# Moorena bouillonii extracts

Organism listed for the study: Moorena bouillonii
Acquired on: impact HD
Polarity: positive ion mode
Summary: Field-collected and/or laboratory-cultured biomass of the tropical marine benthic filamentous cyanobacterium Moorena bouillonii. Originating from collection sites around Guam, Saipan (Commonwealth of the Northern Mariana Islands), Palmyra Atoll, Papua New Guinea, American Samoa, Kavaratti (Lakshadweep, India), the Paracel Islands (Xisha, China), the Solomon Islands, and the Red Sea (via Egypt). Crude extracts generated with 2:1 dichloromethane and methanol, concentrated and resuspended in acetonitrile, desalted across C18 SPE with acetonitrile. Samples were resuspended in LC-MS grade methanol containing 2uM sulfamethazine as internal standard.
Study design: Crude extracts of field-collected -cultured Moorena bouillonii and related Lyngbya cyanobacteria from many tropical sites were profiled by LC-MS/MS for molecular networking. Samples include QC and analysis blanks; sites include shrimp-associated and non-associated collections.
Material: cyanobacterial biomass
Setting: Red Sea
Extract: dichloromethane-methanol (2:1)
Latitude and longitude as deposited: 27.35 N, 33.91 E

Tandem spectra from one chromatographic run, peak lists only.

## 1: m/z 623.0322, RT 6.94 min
269.9240 = 36
289.9311 = 66
331.9430 = 103
351.9514 = 85
373.9579 = 36
393.9633 = 209
395.9576 = 38
413.9709 = 140
415.9666 = 120
455.9825 = 171
457.9786 = 57
475.9901 = 203
477.9851 = 354
478.9850 = 38
540.0046 = 918
541.0067 = 93
558.0153 = 303
623.0322 = 1000

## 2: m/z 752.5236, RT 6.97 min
88.0815 = 141
97.0732 = 32
111.0887 = 37
281.0753 = 32
309.0768 = 211
311.0930 = 88
327.0868 = 155
337.0722 = 100
355.0836 = 1000
356.0851 = 240
373.0941 = 58
387.1112 = 218
471.1359 = 34
474.2181 = 176
476.1778 = 32
749.4357 = 33
749.5266 = 54
752.5287 = 56

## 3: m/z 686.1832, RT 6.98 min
223.0469 = 673
224.0466 = 128
225.0267 = 342
281.0382 = 160
284.9963 = 161
297.0687 = 123
299.0486 = 644
300.0518 = 198
301.0488 = 90
355.0608 = 1000
356.0603 = 365
357.0594 = 255
359.0213 = 182
371.0940 = 136
373.0842 = 81
429.0808 = 182
430.0822 = 89
431.0860 = 85

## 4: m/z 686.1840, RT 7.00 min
223.0469 = 713
224.0474 = 195
225.0266 = 354
266.9861 = 104
281.0380 = 299
284.9984 = 341
297.0703 = 142
299.0500 = 707
300.0520 = 301
301.0474 = 108
355.0593 = 1000
356.0596 = 324
357.0589 = 205
359.0189 = 236
371.0929 = 330
373.0815 = 99
429.0834 = 211
430.0837 = 137

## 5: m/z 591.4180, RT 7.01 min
210.1308 = 1000
211.1342 = 98
499.3493 = 22
589.3995 = 21
591.4178 = 324

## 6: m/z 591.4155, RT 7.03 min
100.0831 = 26
210.1310 = 1000
211.1344 = 80
589.4003 = 41
591.4163 = 331

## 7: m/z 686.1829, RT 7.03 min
223.0464 = 474
224.0486 = 118
225.0261 = 377
281.0387 = 195
284.9962 = 267
297.0696 = 102
299.0506 = 731
300.0505 = 194
301.0492 = 152
355.0614 = 1000
356.0613 = 335
357.0596 = 179
359.0199 = 192
371.0943 = 211
372.0938 = 86
373.0786 = 74
429.0830 = 184
683.5244 = 68

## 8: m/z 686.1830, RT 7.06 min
119.0581 = 112
223.0464 = 708
224.0459 = 105
225.0281 = 233
281.0380 = 261
284.9992 = 211
287.0022 = 96
297.0740 = 133
299.0489 = 595
300.0513 = 195
301.0522 = 98
355.0615 = 1000
356.0600 = 423
357.0571 = 247
359.0174 = 146
371.0916 = 125
683.5391 = 155
684.5477 = 135

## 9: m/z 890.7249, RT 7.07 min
210.1309 = 1000
211.1346 = 134
312.1694 = 110

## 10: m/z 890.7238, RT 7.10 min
210.1310 = 1000
211.1342 = 130
312.1698 = 118
313.1721 = 25
385.2612 = 20

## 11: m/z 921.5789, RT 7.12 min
469.1884 = 58
565.2384 = 47
582.2437 = 57
583.2554 = 92
593.2348 = 77
611.2746 = 46
625.2671 = 1000
626.2694 = 430
627.2714 = 57
641.2571 = 49
642.2731 = 168
643.2770 = 723
644.2799 = 328
645.2858 = 75
903.5617 = 137
904.5719 = 67
919.5628 = 62
921.5867 = 472

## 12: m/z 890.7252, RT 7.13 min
210.1311 = 1000
211.1342 = 134
312.1691 = 115
313.1735 = 21
